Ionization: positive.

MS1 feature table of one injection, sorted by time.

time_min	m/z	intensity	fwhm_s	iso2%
8.27	344.090	1.9e5	15	-
8.27	335.085	1.2e5	10	-
8.27	410.128	1.1e5	49	-
8.27	786.598	9.4e4	35	-
8.27	472.168	7.9e4	12	-
8.27	213.016	7.1e4	10	-
8.27	410.041	7.0e4	12	-
8.27	241.066	6.1e4	15	-
8.27	188.055	4.8e4	7	-
8.29	305.110	2.3e5	10	-
8.29	275.087	1.1e5	28	-
8.29	160.061	1.1e5	26	-
8.29	411.104	8.5e4	13	-
8.29	189.039	8.2e4	21	-
8.29	342.048	8.0e4	10	-
8.29	119.034	7.6e4	16	-
8.29	285.013	7.1e4	10	-
8.29	128.045	6.9e4	19	-
8.29	339.120	6.6e4	9	-
8.29	227.055	5.4e4	9	-
8.29	190.050	5.1e4	64	-
8.29	152.057	4.5e4	7	-
8.32	391.080	4.9e5	10	-
8.32	442.116	4.5e5	13	-
8.32	332.064	4.2e5	12	-
8.32	261.071	3.3e5	12	-
8.32	98.984	3.2e5	10	-
8.32	227.102	3.2e5	22	-
8.32	295.050	3.1e5	13	-
8.32	413.062	2.7e5	13	-
8.32	248.076	2.5e5	26	-
8.32	386.109	2.3e5	12	-
8.32	256.263	2.2e5	22	-
8.32	143.045	1.8e5	19	-
8.32	186.076	1.6e5	19	-
8.32	212.084	1.6e5	22	-
8.32	340.104	1.5e5	12	-
8.32	265.103	1.5e5	29	-
8.32	472.240	1.3e5	15	-
8.32	390.083	1.1e5	10	-
